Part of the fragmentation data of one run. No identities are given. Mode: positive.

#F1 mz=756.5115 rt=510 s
117.0915	73
157.1033	79
157.1283	75
175.1323	128
243.1324	89
243.1649	68
244.1740	79
360.2483	76
365.1385	162
369.2529	75
389.2451	71
445.2290	70
447.2816	92
563.3708	66
746.5300	72
752.4831	80
753.5197	117
753.9758	75
754.0400	230
754.5547	218
754.8299	64
756.5109	999

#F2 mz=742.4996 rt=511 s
87.0436	85
99.0800	68
115.0737	162
117.0901	134
175.1308	82
186.1239	126
233.1778	88
258.1679	64
331.2240	62
429.3707	82
438.2832	132
447.2923	75
496.3318	89
621.4177	111
679.4518	126
720.0127	66
737.4981	82
738.5339	61
739.5635	73
740.0228	92
740.5195	199
742.4943	999

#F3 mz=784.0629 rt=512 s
117.0897	201
175.1310	294
186.1236	223
233.1810	238
244.1648	176
260.2346	201
328.3221	150
331.7266	178
337.1091	127
371.2377	130
447.2979	259
505.3334	192
588.5249	201
735.4778	189
750.5844	176
751.5974	154
780.4645	323
780.5257	132
781.4978	161
781.5662	207
782.0830	299
784.0653	999

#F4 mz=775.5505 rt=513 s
81.0304	223
117.0898	999
118.0923	167
157.1200	217
159.1367	141
175.1340	432
184.0737	432
186.1232	666
215.1449	464
233.1713	354
244.1658	615
273.1873	582
302.2095	188
331.2306	141
389.2470	316
447.2909	213
505.3390	379
563.3867	171
621.4227	173
756.5500	148
773.5182	152
773.5856	205

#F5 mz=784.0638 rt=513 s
117.0925	243
175.1313	224
186.1256	223
215.1412	189
233.1754	275
243.2108	140
260.2371	354
291.2115	128
447.2890	171
505.3360	165
563.3777	198
588.5356	384
606.5577	126
679.4664	196
750.5798	198
751.6039	127
768.5991	113
780.4554	158
781.4937	117
781.5837	210
782.0878	113
784.0620	999

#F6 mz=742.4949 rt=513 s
117.0922	147
157.1213	87
175.1357	96
215.1436	126
247.8368	84
248.1659	91
267.1769	136
325.2191	95
380.2578	85
447.2979	210
525.3472	93
554.3886	113
621.4139	93
622.4310	95
679.4621	131
719.9982	104
737.5010	105
738.5370	95
739.5596	93
740.0137	112
740.5237	162
742.4958	999

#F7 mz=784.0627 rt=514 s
99.0814	139
117.0900	172
175.1332	242
186.1218	111
215.1448	175
233.1745	137
244.1661	123
302.2107	146
331.2216	113
360.2462	89
389.2551	125
447.2986	123
563.3734	198
621.4221	137
679.4525	121
680.4654	86
750.5844	125
780.4626	108
781.5917	242
782.0911	103
782.5159	81
784.0641	999

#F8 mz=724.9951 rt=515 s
87.0443	833
99.0792	237
101.0954	131
108.0865	272
115.0751	232
117.0906	753
137.1051	152
166.1278	280
175.1336	762
203.1271	149
204.1364	146
233.1725	468
234.1799	126
287.1813	139
291.2216	213
685.4330	125
704.9634	126
721.4966	141
721.5276	216
722.5159	304
723.0116	234
724.9977	999

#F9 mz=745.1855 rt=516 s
117.0891	68
175.1349	96
233.1750	70
244.1667	68
305.8680	70
325.2191	70
380.2448	73
447.3088	122
467.3095	104
505.3339	92
554.3750	77
563.3849	87
621.4149	80
679.4617	116
737.5051	176
741.4843	112
741.9933	77
742.4906	212
742.9984	162
743.1932	237
743.5203	249
745.1801	999

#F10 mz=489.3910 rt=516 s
223.0864	76
232.1357	97
233.1474	212
244.1104	85
247.0953	61
269.0544	76
271.2479	58
277.0336	79
290.3435	112
329.2462	79
337.1043	61
366.1323	76
375.7203	73
388.9942	91
416.2981	130
431.9218	103
433.3604	61
449.2469	73
461.2695	64
487.3180	345
487.3656	442
489.3907	999

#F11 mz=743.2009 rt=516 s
117.0926	936
157.1231	446
175.1329	999
233.1763	486
306.2078	486
325.2178	696
364.2491	562
389.2550	691
409.2686	718
467.3119	540
496.3331	633
505.3406	673
545.3680	455
554.3752	410
563.3788	566
641.4278	517
679.4599	798
737.4988	972
739.5582	441
740.5051	464
741.5104	785
743.1957	860

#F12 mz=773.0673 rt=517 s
81.0304	260
99.0785	445
101.0958	440
115.0739	570
117.0904	999
157.1199	251
175.1335	971
186.1240	635
214.1394	247
215.1450	889
233.1751	509
244.1652	500
273.1875	760
302.2116	467
389.2476	430
447.2930	621
505.3417	360
563.3736	410
621.4158	454
679.4594	404
737.5027	318
771.5217	285

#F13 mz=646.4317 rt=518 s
81.0314	73
99.0774	111
101.0605	63
101.0941	73
117.0908	106
149.1294	52
157.1170	51
175.1289	64
199.1570	57
233.1680	87
235.1560	96
337.1065	801
353.1871	66
355.2268	58
572.5479	55
583.4202	52
628.4539	51
630.4804	60
643.4655	123
643.9576	91
644.4269	176
646.4277	999

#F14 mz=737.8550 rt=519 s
81.0304	673
99.0777	658
115.0747	519
117.0903	999
157.1240	567
175.1310	770
215.1469	486
233.1723	676
248.1642	634
267.1774	552
389.2517	682
438.2904	555
447.2910	570
467.3065	634
496.3295	619
505.3322	972
525.3460	936
554.3767	676
563.3798	724
621.4158	788
679.4642	634
735.4521	923

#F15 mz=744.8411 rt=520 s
99.0803	109
101.0960	74
117.0908	117
157.1211	53
175.1348	122
215.1446	57
233.1751	111
291.2125	55
302.2072	59
305.8718	97
402.9430	62
438.2900	90
496.3312	103
505.3448	83
525.3532	56
563.3714	83
621.4190	88
679.4580	58
737.4974	72
743.0044	54
743.1907	145
744.8459	999

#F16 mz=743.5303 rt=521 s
117.0906	461
157.1226	319
175.1328	545
233.1706	226
267.1797	257
325.2264	237
371.2383	248
389.2471	217
409.2700	272
447.3001	226
467.3088	215
496.3314	279
505.3373	210
525.8473	224
621.4196	281
679.4670	472
737.5063	319
738.5214	230
741.4890	266
741.5620	215
741.8710	317
743.5351	999

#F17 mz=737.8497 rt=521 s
81.0310	360
87.0437	570
99.0797	500
101.0971	532
117.0900	999
157.1242	360
175.1319	827
233.1733	670
325.2220	266
389.2530	333
409.2680	507
438.2812	494
447.2915	595
467.3096	723
496.3315	262
496.8334	268
505.3292	245
554.3708	421
563.3770	320
583.3796	295
621.4195	457
735.4579	888

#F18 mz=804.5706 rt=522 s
87.0436	205
99.0803	346
108.0853	238
115.0750	270
117.0895	999
175.1338	732
186.1236	459
215.1465	486
233.1775	373
244.1421	162
244.1658	351
273.1887	359
331.2129	159
337.1029	221
360.2549	203
365.1329	232
447.2954	389
505.3338	235
621.4210	184
745.5162	230
801.5403	254
802.5512	154

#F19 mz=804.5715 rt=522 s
81.0303	182
87.0425	198
99.0806	336
117.0904	999
173.1169	151
175.1330	739
186.1243	514
215.1475	371
233.1763	438
244.1645	392
273.1808	258
291.2185	213
302.2034	270
331.2316	149
356.0281	142
365.1383	153
447.2957	169
603.4099	145
621.4223	326
679.4554	239
745.1785	169
801.5214	138

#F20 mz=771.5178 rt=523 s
81.0324	60
87.0434	104
99.0792	58
101.0973	64
115.0732	55
117.0919	93
175.1351	129
184.0730	59
186.1281	54
233.1722	64
302.2115	56
337.0999	58
564.3792	64
679.4621	58
744.8466	50
745.5152	52
748.5177	127
756.5665	57
768.5424	110
769.0292	220
769.5437	308
771.5175	999

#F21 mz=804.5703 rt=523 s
87.0454	152
99.0802	267
115.0750	233
117.0915	999
157.1205	171
175.1311	705
186.1255	360
215.1449	359
233.1743	457
244.1655	424
273.1894	155
302.2078	291
302.7085	157
331.2182	152
355.0285	491
389.2536	155
447.3000	175
505.3351	227
563.3792	143
597.2861	188
621.4202	200
679.4595	156

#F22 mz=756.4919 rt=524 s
81.0331	29
87.0437	218
101.0906	19
117.0934	28
175.1307	21
200.1207	60
203.1269	30
229.1407	32
258.1602	28
272.1794	20
287.6874	19
316.7096	22
337.1044	108
338.1100	26
649.4093	20
733.4905	66
733.9986	36
734.4955	22
753.5604	35
754.0170	324
754.5223	237
756.4954	999

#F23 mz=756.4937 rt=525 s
87.0449	182
200.1217	40
203.1295	29
229.1422	57
255.1571	22
337.1059	56
733.4927	37
733.9963	20
752.5360	19
754.0178	433
754.5182	464
754.8556	24
756.4965	999

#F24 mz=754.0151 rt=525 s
81.0304	172
87.0437	764
108.0862	87
115.0810	86
117.0873	71
157.1201	77
203.1263	221
229.1471	90
287.1888	115
299.1459	82
316.2054	103
337.1060	325
417.2416	76
525.8451	78
733.4905	264
733.9931	204
734.4975	88
750.8416	83
751.4730	109
751.5596	318
752.0471	197
754.0191	999

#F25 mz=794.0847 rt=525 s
87.0428	175
99.0786	192
101.0954	186
108.0872	343
115.0738	266
117.0907	938
137.1099	148
157.1211	318
159.1389	168
166.1267	163
175.1321	999
184.0724	150
195.1503	366
204.1552	238
233.1765	980
262.1926	368
291.2178	502
320.2379	233
349.2621	207
367.2679	196
425.3103	170
791.5776	194

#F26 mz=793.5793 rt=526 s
87.0454	313
99.0813	462
101.0958	145
108.0854	331
115.0750	341
117.0908	985
118.0942	160
137.1065	208
157.1249	299
166.1265	140
175.1328	999
195.1484	180
204.1543	672
233.1743	841
234.1815	124
262.1928	338
291.2195	469
292.2177	132
320.2392	139
337.1101	133
349.2613	140
465.3482	167

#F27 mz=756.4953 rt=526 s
87.0446	184
115.0748	34
117.0906	35
145.0788	21
175.1340	24
200.1229	22
203.1260	33
261.1637	22
287.1841	23
337.1049	108
445.2232	19
476.2915	24
649.4091	21
733.4885	69
733.9934	39
734.5046	47
753.5255	54
753.5915	23
754.0166	301
754.1815	23
754.5128	265
756.4946	999

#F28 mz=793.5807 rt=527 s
87.0438	239
99.0798	153
101.0956	196
108.0855	201
115.0751	179
117.0903	707
157.1238	193
159.1374	122
166.1275	271
175.1330	999
176.1361	93
195.1498	114
204.1553	387
233.1746	706
262.1986	228
291.2164	303
292.2176	95
309.2277	99
320.2366	164
349.2569	109
791.5948	97
793.5790	162

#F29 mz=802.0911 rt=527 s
87.0438	231
99.0793	471
101.0958	432
115.0744	408
117.0905	999
157.1213	395
175.1336	734
186.1236	566
215.1454	804
233.1743	511
244.1698	549
273.1884	779
302.2057	437
331.2254	319
389.2511	436
447.2939	466
505.3309	599
563.3762	561
621.4177	504
679.4626	367
737.5052	297
795.5380	329

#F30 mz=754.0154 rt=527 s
87.0447	469
88.0494	82
99.0800	106
117.0967	68
200.1227	121
203.1259	122
215.1469	65
229.1412	82
233.1708	67
258.1635	139
282.8374	65
337.1010	133
387.2336	61
621.4059	60
678.4707	64
704.4643	79
733.9868	170
750.5031	105
751.1724	69
751.5364	364
752.0163	160
754.0159	999

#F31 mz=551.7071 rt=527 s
81.0310	165
141.1289	59
215.1399	55
233.1724	69
247.1551	57
261.1217	59
295.2713	94
296.2560	128
298.3441	96
299.1809	59
302.1864	62
337.1093	123
342.9180	55
401.2520	75
548.4156	76
549.3649	94
549.4039	92
551.7035	999

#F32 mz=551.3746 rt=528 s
99.0753	91
117.0891	56
133.0837	107
141.0717	52
179.1467	75
185.1418	55
187.1357	54
211.1387	85
247.8278	78
267.1791	90
268.1792	55
277.2156	70
282.2754	64
285.3025	56
296.2474	68
298.3476	133
331.2155	120
337.0975	81
503.3147	64
531.2967	56
549.4186	109
551.3729	999

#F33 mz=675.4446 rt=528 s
115.0753	41
157.1214	78
299.2687	45
337.0655	47
337.1050	681
357.2819	55
365.1353	999
366.1422	121
672.4651	85
672.9778	155
673.4834	272
675.4510	846

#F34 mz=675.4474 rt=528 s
115.0753	65
157.1216	92
175.1367	62
177.1210	42
206.1358	69
235.1684	42
337.1035	405
338.1052	43
357.2806	42
365.1340	999
366.1381	132
672.4949	42
672.9758	210
673.4804	268
675.4492	736

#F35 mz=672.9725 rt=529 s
80.9475	261
99.0815	801
117.0918	413
157.1264	719
164.0870	235
178.1242	280
227.0383	242
233.1742	344
261.1743	369
293.2097	248
337.1077	719
357.2804	312
365.1336	254
389.2655	274
392.2565	254
447.3307	305
669.4319	846
669.9399	763
670.4476	674
670.4940	751
670.9763	394
672.9732	999

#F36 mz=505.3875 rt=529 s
81.0699	51
95.0458	61
109.9851	45
123.0406	57
184.8854	57
195.1065	57
227.1992	47
231.1633	53
249.1423	47
282.2884	51
353.6711	67
367.1316	51
371.1968	45
399.2236	55
409.1011	57
431.3358	45
488.4937	53
502.3529	140
503.2844	453
503.3789	97
503.4464	63
505.3888	999

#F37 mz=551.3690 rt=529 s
81.0731	59
109.1003	52
115.9611	64
117.0927	72
175.1290	64
184.8819	79
215.1412	77
255.1280	54
265.1397	71
267.1792	113
267.8243	59
287.1882	54
298.3528	69
337.1073	82
359.7083	57
382.1947	55
461.7838	55
530.5284	65
548.6051	65
549.3986	168
549.4323	101
551.3694	999

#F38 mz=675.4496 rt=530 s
87.0431	42
206.1422	80
335.2059	40
337.1057	659
338.1070	84
365.1364	999
366.1386	169
672.4933	48
672.9302	41
672.9742	177
673.4696	246
675.4496	647

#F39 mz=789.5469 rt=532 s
87.0422	110
99.0786	101
101.0950	63
115.0740	123
117.0902	131
175.1310	103
204.1538	64
229.1415	81
233.1736	136
234.1750	53
291.2163	58
337.1095	101
475.2936	72
763.0109	81
763.5097	78
785.5168	736
785.6098	130
786.0193	999
786.5211	762
786.6115	69
787.0368	349
787.5376	265

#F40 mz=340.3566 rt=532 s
80.9454	17
111.1159	23
130.1263	19
163.0761	64
321.3081	19
337.6879	16
338.1088	379
338.3359	69
340.3568	999

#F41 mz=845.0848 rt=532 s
87.0437	67
117.0931	37
186.1213	26
273.7052	27
337.1033	28
365.1336	51
366.1450	38
371.2388	23
447.2974	28
537.4976	25
621.4208	43
738.5375	32
808.0195	28
816.0555	52
841.1106	34
841.5825	66
841.8872	29
842.1008	179
842.6000	226
843.1072	99
843.4922	26
845.0850	999

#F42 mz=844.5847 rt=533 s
81.0279	22
117.0895	59
175.1322	28
186.1254	19
273.1848	20
331.2267	18
337.1019	21
365.1369	35
505.3345	43
563.3789	20
621.4132	21
680.4697	20
737.5004	36
833.5879	21
840.8914	40
841.0870	23
841.2313	39
841.6048	47
842.1055	118
842.6053	162
842.9843	21
844.5851	999

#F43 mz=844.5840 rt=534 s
81.0306	13
117.0916	30
175.1340	30
215.1472	17
233.1744	20
273.1942	14
302.2086	15
337.1129	12
447.2934	20
505.3354	16
563.3770	24
621.4207	17
679.4596	17
737.4994	19
840.5992	12
840.9012	14
841.5750	30
841.6041	29
841.9202	23
842.1016	120
842.6143	165
844.5826	999

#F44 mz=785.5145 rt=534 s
81.0300	32
87.0435	133
117.0896	30
159.1362	15
200.1243	32
203.1286	42
255.1572	14
258.1684	21
261.1654	17
316.1931	15
472.3103	15
733.4780	20
733.9973	15
739.5147	16
762.4750	19
762.5232	36
763.0165	51
763.5011	18
782.4735	15
783.0369	283
783.5413	298
785.5159	999

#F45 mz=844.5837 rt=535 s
99.0803	12
117.0902	47
175.1310	22
233.1733	20
244.1710	11
273.1857	14
302.2090	20
389.2510	14
447.2978	16
505.3370	26
563.3708	26
621.4202	19
679.4675	16
737.4935	14
795.5510	24
834.0863	11
841.1007	15
841.2502	11
841.6046	29
842.1041	179
842.6077	180
844.5836	999

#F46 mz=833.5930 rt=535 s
81.0302	153
99.0806	315
101.0954	233
117.0908	999
157.1215	209
175.1321	443
186.1234	209
215.1459	327
233.1740	375
244.1654	362
273.1907	427
302.2043	138
331.2166	178
389.2530	278
447.2917	372
505.3328	234
563.3807	130
621.4077	145
679.4599	197
737.5034	185
795.5455	159
830.6170	107

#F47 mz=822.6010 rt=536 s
87.0438	229
99.0795	286
101.0959	106
108.0840	181
115.0749	208
117.0906	999
157.1222	213
159.1358	119
175.1317	684
186.1187	103
204.1521	183
231.1577	103
233.1763	415
291.2195	255
320.2371	163
349.2508	110
465.3419	102
679.4683	114
737.4987	95
764.5356	91
820.5873	157
820.9280	153

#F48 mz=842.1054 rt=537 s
101.0951	55
117.0909	145
175.1323	102
215.1441	56
233.1748	78
244.1656	93
273.1863	64
302.2057	66
331.2276	61
389.2529	96
447.2930	117
505.3369	133
563.3816	94
621.4199	97
679.4631	81
737.4996	61
795.5421	86
833.5900	50
834.6045	51
839.6284	89
840.1290	87
842.1050	999

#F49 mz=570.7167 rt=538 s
81.0318	31
111.0827	20
117.0907	71
118.0950	29
175.1342	44
244.1687	20
247.8311	20
267.1912	28
282.2827	39
283.2884	31
302.1999	25
311.3141	38
312.3092	29
337.0951	19
351.2235	33
387.2403	24
389.2513	46
467.3180	22
503.3201	22
505.3408	26
567.5709	75
570.7192	999

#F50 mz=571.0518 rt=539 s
81.0294	59
157.1204	48
186.1271	48
247.8293	53
273.1836	58
282.2766	43
283.2849	102
284.2815	96
286.8640	51
290.1698	45
310.3082	49
311.3177	88
312.3083	73
331.2109	69
337.1031	78
371.2417	46
389.2552	41
564.3763	54
567.5776	116
569.3167	67
569.4661	46
571.0512	999

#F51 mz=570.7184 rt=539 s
81.0317	41
117.0938	29
186.1267	38
215.1433	27
233.1753	28
244.1715	28
261.1073	26
267.1799	46
273.1857	26
282.2793	40
283.2787	97
284.2880	52
310.3155	32
311.3130	98
312.3184	35
313.2009	29
313.3297	37
329.3465	45
505.3365	32
563.3807	41
567.5690	66
570.7200	999

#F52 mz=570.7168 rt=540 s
99.0813	38
115.0744	37
117.0920	38
247.8329	45
261.1099	37
273.1669	63
282.2801	219
283.2841	236
284.2867	82
285.2867	40
299.3079	38
310.3196	60
311.3145	184
312.3173	178
328.3483	53
337.1060	46
389.2484	38
447.2933	60
505.3120	37
567.5758	211
568.5925	54
570.7173	999

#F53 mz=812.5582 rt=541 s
87.0435	875
101.0944	162
117.0906	291
157.1241	165
175.1326	112
203.1299	127
261.1766	118
337.1014	176
409.2688	108
505.3294	96
533.3284	110
554.3826	127
707.4485	99
727.4661	105
791.5261	365
792.0341	240
792.5380	137
809.5701	165
809.6219	135
810.0808	225
810.5656	152
812.5550	999

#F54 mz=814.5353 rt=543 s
81.0314	19
87.0440	182
88.0469	19
99.0816	21
115.0730	33
117.0906	57
157.1216	24
200.1195	28
203.1312	25
229.1411	24
233.1718	22
287.1836	25
467.3116	19
525.8563	22
791.5368	70
792.0335	38
792.5356	31
810.5907	21
812.0607	340
812.4910	22
812.5603	304
814.5379	999

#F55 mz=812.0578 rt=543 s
87.0452	676
99.0813	98
101.0951	90
117.0913	134
145.0868	89
166.1285	114
175.1324	176
200.1235	70
203.1288	154
204.1326	112
283.1557	69
305.8692	64
679.4562	90
762.5157	76
769.5400	70
791.5311	190
792.0276	107
792.5391	150
809.5455	97
809.5880	264
810.0882	231
812.0602	999

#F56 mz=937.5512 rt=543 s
115.0781	24
251.1297	65
396.0260	26
446.3113	21
587.5549	24
649.2798	22
677.2722	37
696.3093	27
751.3517	70
752.3494	44
765.5743	38
807.4257	58
808.4198	52
879.4698	37
881.4741	36
933.6863	41
934.6643	24
934.7535	26
934.8355	21
935.5382	285
935.6776	24
937.5502	999

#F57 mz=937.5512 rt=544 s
99.0806	32
141.1117	27
189.1273	29
213.0097	28
250.1074	26
261.1117	42
337.0962	43
413.0303	31
587.5443	34
649.2880	29
677.2690	39
751.3554	56
765.5771	26
779.4140	32
807.4015	88
808.4224	29
881.5044	74
882.4925	52
933.7391	26
935.5326	323
935.6516	48
937.5536	999

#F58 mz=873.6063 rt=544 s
81.0311	22
99.0793	14
175.1310	35
186.1258	28
233.1768	22
331.2359	24
365.1351	14
389.2560	15
447.2880	20
563.3834	14
621.4257	23
679.4630	18
737.5020	27
822.2338	16
822.5746	21
869.6288	16
870.0944	19
870.1371	19
870.6202	28
871.1314	171
871.6270	217
873.6066	999

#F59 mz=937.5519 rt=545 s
108.0864	33
235.1013	21
338.1050	20
363.9172	20
649.2948	19
661.4156	18
740.9362	19
751.3480	23
752.3655	21
757.5187	19
779.4213	32
805.4161	18
807.4084	71
808.4257	19
825.4207	25
835.4870	19
879.4979	19
881.4985	91
935.2606	21
935.5424	126
935.6877	32
937.5517	999

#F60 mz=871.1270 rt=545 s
99.0810	138
117.0907	361
175.1337	216
186.1317	82
233.1782	138
244.1700	83
302.2096	103
389.2484	111
438.2859	80
447.2943	211
505.3267	162
563.3751	89
564.3843	191
621.4186	150
679.4619	86
737.5027	135
795.5397	83
863.1030	103
867.0786	82
868.6324	135
869.1428	95
871.1235	999

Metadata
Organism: Homo sapiens
Mass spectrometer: maXis
Sample: material: feces
Data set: Danone fermentation study
